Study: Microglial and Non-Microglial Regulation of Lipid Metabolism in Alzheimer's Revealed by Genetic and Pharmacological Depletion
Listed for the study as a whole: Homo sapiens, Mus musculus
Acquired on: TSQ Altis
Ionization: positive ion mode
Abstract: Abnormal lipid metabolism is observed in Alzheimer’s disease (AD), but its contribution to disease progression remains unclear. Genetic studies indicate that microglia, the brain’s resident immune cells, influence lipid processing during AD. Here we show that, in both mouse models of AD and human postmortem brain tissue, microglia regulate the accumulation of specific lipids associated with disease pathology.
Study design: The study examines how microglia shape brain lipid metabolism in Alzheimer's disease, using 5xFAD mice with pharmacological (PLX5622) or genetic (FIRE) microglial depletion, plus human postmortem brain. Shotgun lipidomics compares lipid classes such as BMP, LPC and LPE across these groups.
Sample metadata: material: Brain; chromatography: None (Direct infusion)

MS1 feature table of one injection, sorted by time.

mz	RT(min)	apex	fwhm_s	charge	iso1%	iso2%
720.8	0.98	4.3e5	263	-	-	-
627.1	0.98	3.8e5	244	-	-	-
647.4	0.99	6.7e5	4	-	-	-
550.4	0.99	6.2e5	5	-	-	-
877.5	0.99	4.9e5	52	-	-	-
648.9	0.99	4.7e5	263	-	-	-
907.4	0.99	4.6e5	246	-	-	-
910.6	0.99	4.4e5	250	-	-	-
639.5	0.99	4.3e5	263	-	-	-
909.0	0.99	4.2e5	244	-	-	-
583.8	0.99	4.0e5	4	-	-	-
944.0	0.99	4.0e5	8	-	-	-
936.5	0.99	3.8e5	262	-	-	-
684.5	1.00	7.1e5	247	-	-	-
723.8	1.00	6.6e5	245	-	-	-
685.6	1.00	5.4e5	257	-	-	-
731.1	1.00	5.4e5	256	-	-	-
710.6	1.00	5.1e5	249	-	-	-
686.5	1.00	4.4e5	255	-	-	-
827.3	1.00	4.3e5	246	-	-	-
944.9	1.00	4.2e5	250	-	-	-
642.8	1.00	4.1e5	293	-	-	-
593.1	1.00	4.1e5	3	-	-	-
733.5	1.00	4.1e5	253	-	-	-
750.9	1.00	4.0e5	247	-	-	-
713.5	1.00	4.0e5	252	-	-	-
636.7	1.00	3.8e5	244	-	-	-
704.0	1.00	3.8e5	245	-	-	-
933.6	1.00	4.8e5	264	1	73	-
657.0	1.00	4.3e5	247	-	-	-
875.0	1.00	4.1e5	244	-	-	-
696.4	5.02	1.9e6	243	-	-	-
747.3	5.03	4.1e5	247	-	-	-
897.5	5.04	3.9e5	273	-	-	-
962.5	5.06	3.8e5	247	-	-	-
881.8	5.10	4.2e5	10	-	-	-
630.5	5.11	4.7e5	249	-	-	-
631.4	5.12	1.2e6	3	1	41	-
642.9	5.14	4.5e5	10	-	-	-
645.4	5.14	4.1e5	284	-	-	-
